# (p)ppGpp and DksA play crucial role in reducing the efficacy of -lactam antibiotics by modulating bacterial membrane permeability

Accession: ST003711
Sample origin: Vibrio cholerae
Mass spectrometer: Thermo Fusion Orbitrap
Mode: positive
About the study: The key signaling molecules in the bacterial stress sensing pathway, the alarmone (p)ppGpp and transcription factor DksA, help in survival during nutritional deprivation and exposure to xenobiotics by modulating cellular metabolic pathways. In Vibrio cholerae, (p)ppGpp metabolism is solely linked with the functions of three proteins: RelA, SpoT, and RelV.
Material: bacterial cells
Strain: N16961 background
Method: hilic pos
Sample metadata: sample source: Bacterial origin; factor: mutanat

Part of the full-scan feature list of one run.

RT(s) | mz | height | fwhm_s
381 | 152.0567 | 1.4e4 | 9
381 | 234.9566 | 1.4e4 | 14
381 | 193.9300 | 1.1e4 | 14
381 | 260.1969 | 1.0e4 | 11
381 | 223.0826 | 9.6e3 | 9
381 | 306.3004 | 6.4e3 | 46
381 | 517.0123 | 5.3e3 | 7
381 | 115.0503 | 5.0e3 | 20
383 | 651.1152 | 5.6e4 | 7
383 | 198.0526 | 4.3e4 | 5
383 | 225.0159 | 4.1e4 | 9
383 | 291.9749 | 2.8e4 | 7
383 | 434.9257 | 2.7e4 | 11
383 | 238.0451 | 2.0e4 | 5
383 | 272.8729 | 1.9e4 | 14
383 | 418.9518 | 1.7e4 | 9
383 | 444.0318 | 1.6e4 | 21
383 | 311.2078 | 1.6e4 | 7
383 | 268.0850 | 1.5e4 | 7
383 | 351.0589 | 1.3e4 | 7
383 | 248.0319 | 1.3e4 | 34
383 | 207.0053 | 1.2e4 | 9
383 | 456.9076 | 1.1e4 | 12
383 | 256.8989 | 1.1e4 | 18
383 | 554.8846 | 9.2e3 | 7
383 | 626.7419 | 9.0e3 | 11
383 | 247.0479 | 6.9e3 | 23
383 | 375.2239 | 6.6e3 | 16
383 | 115.0868 | 6.3e3 | 39
383 | 690.8173 | 5.8e3 | 9
383 | 99.0806 | 5.8e3 | 43
383 | 218.9842 | 5.4e3 | 18
385 | 159.0765 | 6.1e4 | 7
385 | 630.9379 | 4.3e4 | 12
385 | 214.0589 | 3.8e4 | 7
385 | 110.0714 | 3.0e4 | 14
385 | 359.2289 | 3.0e4 | 7
385 | 589.9116 | 3.0e4 | 12
385 | 506.7826 | 2.5e4 | 14
385 | 291.9070 | 2.1e4 | 11
385 | 190.1204 | 2.0e4 | 7
385 | 253.9512 | 1.4e4 | 16
385 | 229.1296 | 1.3e4 | 7
385 | 570.8591 | 1.1e4 | 9
385 | 649.9325 | 9.5e3 | 9
385 | 370.8405 | 7.2e3 | 16
385 | 260.0530 | 6.7e3 | 30
385 | 250.8805 | 6.7e3 | 20
385 | 624.9490 | 5.6e3 | 14
385 | 410.8040 | 4.7e3 | 11
386 | 158.9220 | 5.4e4 | 34
386 | 227.0793 | 4.5e4 | 7
386 | 111.0554 | 3.6e4 | 37
386 | 528.7646 | 2.8e4 | 18
386 | 230.1863 | 2.8e4 | 11
386 | 171.1128 | 2.8e4 | 9
386 | 626.9435 | 2.4e4 | 11
386 | 408.8057 | 1.9e4 | 14
386 | 154.0863 | 1.9e4 | 7
386 | 490.8086 | 1.7e4 | 12
386 | 392.8317 | 1.4e4 | 16
386 | 386.8133 | 1.2e4 | 11
386 | 512.7906 | 1.1e4 | 12
386 | 288.8363 | 1.1e4 | 18
386 | 546.7363 | 9.3e3 | 14
386 | 680.6718 | 9.3e3 | 16
386 | 522.7463 | 8.5e3 | 12
386 | 778.6483 | 8.2e3 | 9
386 | 568.1381 | 7.5e3 | 19
386 | 525.8963 | 6.8e3 | 25
386 | 644.9543 | 6.8e3 | 16
386 | 561.9170 | 6.8e3 | 21
386 | 151.0965 | 6.7e3 | 39
386 | 215.1254 | 6.5e3 | 44
386 | 762.6740 | 6.4e3 | 9
386 | 156.9770 | 5.5e3 | 19
388 | 246.1271 | 4.2e4 | 7
388 | 544.7387 | 2.9e4 | 16
388 | 429.1384 | 2.5e4 | 7
388 | 266.1057 | 2.2e4 | 9
388 | 210.1700 | 1.8e4 | 260
388 | 329.0858 | 1.8e4 | 7
388 | 441.1110 | 1.7e4 | 7
388 | 530.7628 | 8.2e3 | 12
388 | 408.7962 | 6.4e3 | 14
388 | 424.7692 | 5.9e3 | 11
388 | 284.2949 | 5.6e3 | 43
388 | 584.6927 | 5.0e3 | 11
390 | 427.0953 | 5.1e4 | 7
390 | 688.1741 | 4.7e4 | 9
390 | 446.7615 | 3.9e4 | 20
390 | 158.0812 | 3.7e4 | 11
390 | 430.7876 | 3.4e4 | 21
390 | 149.0234 | 1.8e4 | 151
390 | 664.6980 | 1.3e4 | 14
390 | 194.0326 | 1.2e4 | 11
390 | 142.9481 | 1.0e4 | 25
390 | 702.6534 | 9.4e3 | 12
390 | 550.7466 | 7.2e3 | 14
390 | 648.7236 | 6.4e3 | 9
390 | 568.7187 | 5.9e3 | 7
390 | 520.6942 | 5.6e3 | 14
392 | 217.1679 | 5.3e4 | 9
392 | 254.1266 | 4.3e4 | 9
392 | 264.0901 | 3.5e4 | 9
392 | 180.0867 | 2.2e4 | 9
392 | 246.0795 | 2.2e4 | 11
392 | 312.8269 | 2.1e4 | 21
392 | 278.8809 | 1.8e4 | 21
392 | 566.7206 | 1.7e4 | 16
392 | 710.1350 | 1.4e4 | 7
392 | 384.7614 | 1.4e4 | 25
392 | 254.1612 | 1.4e4 | 7
392 | 414.8137 | 1.2e4 | 19
392 | 582.6949 | 1.2e4 | 16
392 | 448.7596 | 1.0e4 | 16
392 | 432.7858 | 8.0e3 | 16
392 | 544.6737 | 6.4e3 | 12
392 | 558.6502 | 6.0e3 | 12
392 | 269.2112 | 5.5e3 | 12
392 | 686.6790 | 5.1e3 | 7
394 | 214.8500 | 2.0e4 | 39
394 | 406.7433 | 1.9e4 | 28
394 | 468.7436 | 1.5e4 | 18
394 | 370.7850 | 1.2e4 | 16
394 | 484.7176 | 9.9e3 | 18
394 | 390.7695 | 8.7e3 | 25
394 | 296.8530 | 8.6e3 | 34
394 | 386.7590 | 8.5e3 | 25
394 | 542.6762 | 8.4e3 | 14
394 | 131.0815 | 7.5e3 | 30
394 | 452.7697 | 6.8e3 | 19
394 | 480.6761 | 6.6e3 | 25
394 | 213.2074 | 5.2e3 | 32
394 | 392.7667 | 4.5e3 | 12
394 | 282.2792 | 4.3e3 | 19
395 | 127.1230 | 2.8e4 | 12
395 | 224.1160 | 2.6e4 | 11
395 | 332.8108 | 1.9e4 | 30
395 | 368.7874 | 1.8e4 | 27
395 | 386.2764 | 1.3e4 | 9
395 | 422.7173 | 1.2e4 | 25
395 | 198.0040 | 1.2e4 | 12
395 | 585.9178 | 7.7e3 | 20
395 | 112.0870 | 7.4e3 | 46
395 | 246.1812 | 6.9e3 | 12
395 | 352.8136 | 6.2e3 | 27
395 | 196.9511 | 5.8e3 | 14
395 | 195.1221 | 5.6e3 | 21
395 | 315.2122 | 4.7e3 | 11
397 | 129.1023 | 3.2e4 | 11
397 | 187.1572 | 2.6e4 | 11
397 | 84.0809 | 7.9e3 | 44
397 | 208.1421 | 7.9e3 | 11
397 | 200.1757 | 6.7e3 | 12
397 | 464.7020 | 5.7e3 | 19
397 | 362.7689 | 5.5e3 | 14
397 | 684.2032 | 5.4e3 | 43
397 | 323.2987 | 5.3e3 | 30
397 | 137.0710 | 4.6e3 | 7
399 | 196.8779 | 5.3e4 | 34
399 | 202.1550 | 5.0e4 | 11
399 | 130.0976 | 3.8e4 | 73
399 | 215.2231 | 2.8e4 | 39
399 | 180.9039 | 1.8e4 | 28
399 | 408.7408 | 1.1e4 | 14
399 | 131.2062 | 1.1e4 | 9
399 | 272.8079 | 1.0e4 | 28
399 | 306.7872 | 9.0e3 | 25
399 | 115.0755 | 6.2e3 | 37
399 | 526.7023 | 4.8e3 | 11
399 | 346.7955 | 4.7e3 | 9
401 | 169.0738 | 5.5e4 | 7
401 | 106.0864 | 3.8e4 | 9
401 | 153.0999 | 3.5e4 | 7
401 | 168.1496 | 2.5e4 | 14
401 | 72.0446 | 9.3e3 | 9
401 | 316.8369 | 8.6e3 | 27
401 | 144.1020 | 5.8e3 | 7
401 | 134.0636 | 4.9e3 | 34
401 | 466.6992 | 4.8e3 | 19
402 | 199.0012 | 3.8e4 | 19
402 | 522.2029 | 2.7e4 | 9
402 | 161.1285 | 1.4e4 | 11
402 | 131.1358 | 1.3e4 | 11
402 | 543.1323 | 1.1e4 | 7
402 | 115.0885 | 9.7e3 | 7
402 | 203.0811 | 8.5e3 | 32
402 | 482.6735 | 6.5e3 | 27
402 | 221.1384 | 5.3e3 | 27
404 | 652.1505 | 5.8e4 | 9
404 | 706.0803 | 5.6e4 | 9
404 | 690.1064 | 3.7e4 | 9
404 | 804.0573 | 2.6e4 | 7
404 | 766.1014 | 2.1e4 | 7
404 | 788.0832 | 1.8e4 | 7
404 | 728.1457 | 1.7e4 | 7
404 | 190.1550 | 1.6e4 | 9
404 | 470.0475 | 1.4e4 | 9
404 | 147.1128 | 9.2e3 | 7
404 | 130.0863 | 7.8e3 | 23
404 | 146.1652 | 7.3e3 | 30
404 | 863.9953 | 5.4e3 | 7
404 | 98.9755 | 5.1e3 | 28
406 | 203.2230 | 4.7e4 | 34
406 | 99.0918 | 1.9e4 | 11
406 | 348.2130 | 1.7e4 | 9
406 | 670.1220 | 1.5e4 | 7
406 | 301.2235 | 1.3e4 | 14
406 | 185.1285 | 9.3e3 | 11
406 | 339.1795 | 8.3e3 | 12
406 | 308.7844 | 7.1e3 | 23
406 | 104.9924 | 6.5e3 | 41
406 | 196.9520 | 5.4e3 | 19
406 | 327.0083 | 5.1e3 | 23
408 | 131.0816 | 8.6e3 | 14
408 | 203.0855 | 7.9e3 | 32
408 | 293.1748 | 7.9e3 | 46
408 | 178.0355 | 7.3e3 | 44
408 | 205.0860 | 7.0e3 | 48
408 | 329.0052 | 6.9e3 | 19
408 | 218.8600 | 5.5e3 | 16
408 | 276.1960 | 5.4e3 | 11
408 | 256.2636 | 5.0e3 | 23
408 | 498.6474 | 4.9e3 | 25
409 | 283.1054 | 2.4e4 | 12
409 | 172.1445 | 2.3e4 | 12
409 | 371.3157 | 1.8e4 | 254
409 | 712.2580 | 1.8e4 | 14
409 | 304.2483 | 1.4e4 | 48
409 | 141.1639 | 1.3e4 | 51
409 | 344.7431 | 1.2e4 | 25
409 | 391.2844 | 1.2e4 | 225
409 | 71.0857 | 1.1e4 | 99
409 | 254.8365 | 1.1e4 | 23
409 | 109.0761 | 8.0e3 | 46
409 | 139.1482 | 7.9e3 | 50
409 | 137.1325 | 7.6e3 | 252
409 | 263.2493 | 7.4e3 | 44
409 | 537.1658 | 7.1e3 | 37
409 | 170.0964 | 6.7e3 | 25
409 | 330.7665 | 5.8e3 | 19
409 | 418.6757 | 5.5e3 | 18
409 | 367.2382 | 5.3e3 | 9
411 | 89.1075 | 4.9e4 | 21
411 | 233.1496 | 2.7e4 | 7
411 | 275.0463 | 2.3e4 | 7
411 | 286.7844 | 2.0e4 | 32
411 | 270.8105 | 1.9e4 | 27
411 | 108.0557 | 1.3e4 | 18
411 | 144.9275 | 1.3e4 | 18
411 | 445.1202 | 1.2e4 | 85
411 | 107.0704 | 1.1e4 | 51
411 | 199.1693 | 9.9e3 | 37
411 | 287.2217 | 9.4e3 | 62
411 | 198.8760 | 9.1e3 | 34
411 | 81.0530 | 8.5e3 | 50
411 | 96.9219 | 8.4e3 | 25
411 | 280.1625 | 8.2e3 | 30
411 | 259.0724 | 8.1e3 | 7
411 | 226.8208 | 7.6e3 | 19
411 | 215.1755 | 7.2e3 | 9
411 | 420.6730 | 7.1e3 | 23
411 | 283.2245 | 7.1e3 | 50
411 | 292.7925 | 7.0e3 | 23
411 | 328.7692 | 6.2e3 | 21
411 | 244.7869 | 6.1e3 | 18
411 | 320.7169 | 6.1e3 | 11
411 | 366.7249 | 5.6e3 | 21
411 | 300.7535 | 5.2e3 | 11
411 | 394.3468 | 5.2e3 | 27
411 | 101.0962 | 4.9e3 | 16
411 | 112.0758 | 4.6e3 | 28
411 | 130.0499 | 4.4e3 | 7
413 | 644.1843 | 6.1e4 | 7
413 | 217.1547 | 2.7e4 | 7
413 | 253.0853 | 1.7e4 | 11
413 | 308.7665 | 1.6e4 | 16
413 | 346.7404 | 1.3e4 | 25
413 | 217.1071 | 7.3e3 | 46
413 | 282.2217 | 6.1e3 | 50
413 | 153.1274 | 5.6e3 | 37
413 | 404.6991 | 5.3e3 | 14
413 | 518.6319 | 4.6e3 | 9
413 | 146.0812 | 4.6e3 | 19
415 | 117.0911 | 6.1e4 | 262
415 | 174.1601 | 5.7e4 | 30
415 | 191.1026 | 5.4e4 | 7
415 | 103.0755 | 5.0e4 | 232
415 | 419.3157 | 4.7e4 | 128
415 | 163.1329 | 3.4e4 | 87
415 | 128.0707 | 2.3e4 | 7
415 | 85.1013 | 1.4e4 | 199
415 | 194.1468 | 1.2e4 | 253
415 | 360.7171 | 1.1e4 | 27
415 | 310.7640 | 1.1e4 | 19
415 | 362.7145 | 1.1e4 | 27
415 | 148.6567 | 1.0e4 | 35
415 | 322.7612 | 7.3e3 | 27
415 | 260.7609 | 7.0e3 | 21
415 | 337.3143 | 6.9e3 | 35
415 | 252.1806 | 6.8e3 | 35
415 | 289.2375 | 6.6e3 | 34
415 | 222.1125 | 6.5e3 | 46
415 | 382.6989 | 6.4e3 | 21
415 | 186.8283 | 5.6e3 | 19
415 | 132.0656 | 4.7e3 | 11
415 | 173.0921 | 4.2e3 | 9
417 | 296.3061 | 1.8e4 | 41
417 | 234.8339 | 1.3e4 | 21
417 | 247.2268 | 1.3e4 | 60
417 | 288.7820 | 1.2e4 | 30
417 | 398.6730 | 1.1e4 | 11
417 | 400.6705 | 9.8e3 | 12
417 | 366.7305 | 8.0e3 | 12
417 | 199.2057 | 7.4e3 | 50
417 | 316.7274 | 7.1e3 | 9
417 | 292.7980 | 6.4e3 | 11
417 | 86.0602 | 6.4e3 | 16
417 | 408.7229 | 6.0e3 | 11
417 | 364.7330 | 5.4e3 | 21
417 | 180.1594 | 4.5e3 | 28
418 | 326.7378 | 2.4e4 | 7
418 | 324.7405 | 2.2e4 | 11
418 | 586.6537 | 1.6e4 | 7
418 | 426.6943 | 1.5e4 | 7
418 | 242.7948 | 1.4e4 | 16
418 | 380.7070 | 1.3e4 | 9
418 | 424.6967 | 1.3e4 | 7
418 | 244.7920 | 1.1e4 | 12
418 | 264.2534 | 8.4e3 | 103
420 | 250.8078 | 5.3e4 | 11
420 | 306.7743 | 4.8e4 | 9
420 | 414.7438 | 4.7e4 | 9
420 | 638.7010 | 4.4e4 | 9
420 | 388.7200 | 3.5e4 | 9
420 | 350.7641 | 3.2e4 | 9
420 | 450.7205 | 3.2e4 | 9
420 | 612.6767 | 3.2e4 | 7
420 | 308.7720 | 2.7e4 | 9
420 | 550.6767 | 2.7e4 | 7
420 | 614.6752 | 2.5e4 | 7
420 | 390.7178 | 2.5e4 | 7
420 | 378.7860 | 2.5e4 | 9
420 | 370.7538 | 2.4e4 | 7
420 | 168.8622 | 2.1e4 | 11
420 | 352.7619 | 2.1e4 | 9
420 | 252.8056 | 1.9e4 | 9
420 | 452.7181 | 1.9e4 | 9
420 | 552.6746 | 1.7e4 | 7
420 | 169.0374 | 1.7e4 | 11
420 | 338.8319 | 1.7e4 | 7
420 | 329.1726 | 1.1e4 | 12
420 | 357.2404 | 1.1e4 | 11
420 | 486.6971 | 1.1e4 | 7
422 | 348.7849 | 5.9e4 | 7
422 | 474.7650 | 5.5e4 | 7
422 | 316.7857 | 5.4e4 | 9
422 | 231.0994 | 5.3e4 | 12
422 | 476.7442 | 4.9e4 | 9
422 | 310.9017 | 4.7e4 | 9
422 | 271.1306 | 4.6e4 | 11
422 | 266.8392 | 4.6e4 | 7
422 | 408.8787 | 3.9e4 | 9
422 | 114.8939 | 3.6e4 | 9
422 | 138.9195 | 3.3e4 | 9
422 | 414.7625 | 3.1e4 | 7
422 | 234.8399 | 2.9e4 | 9
422 | 294.9292 | 2.3e4 | 11
422 | 268.8367 | 2.3e4 | 7
422 | 483.0759 | 2.1e4 | 9
422 | 278.8298 | 1.9e4 | 7
422 | 512.7210 | 1.8e4 | 7
422 | 448.7412 | 1.7e4 | 7
422 | 312.8083 | 7.4e3 | 7
424 | 276.8505 | 4.8e4 | 7
424 | 376.8067 | 4.6e4 | 7
424 | 124.9227 | 3.8e4 | 7
424 | 432.8511 | 3.6e4 | 7
424 | 446.7619 | 3.3e4 | 7
424 | 350.7827 | 3.3e4 | 7
424 | 210.8727 | 2.3e4 | 7
424 | 360.8124 | 2.1e4 | 5
424 | 79.9899 | 1.9e4 | 9
424 | 116.8910 | 1.3e4 | 9
425 | 470.8639 | 5.4e4 | 5
429 | 164.9300 | 4.8e4 | 12
429 | 438.9165 | 2.9e4 | 7
429 | 278.9538 | 2.8e4 | 9
431 | 861.9217 | 5.9e4 | 7
431 | 738.9166 | 5.8e4 | 9
431 | 779.9183 | 5.7e4 | 9
431 | 510.4497 | 5.3e4 | 16
431 | 832.9003 | 4.9e4 | 12
431 | 186.9631 | 4.9e4 | 28
431 | 697.9157 | 4.5e4 | 9
431 | 104.9789 | 4.4e4 | 28
431 | 246.9331 | 4.3e4 | 10
431 | 727.4381 | 4.3e4 | 9
431 | 202.9435 | 4.1e4 | 9
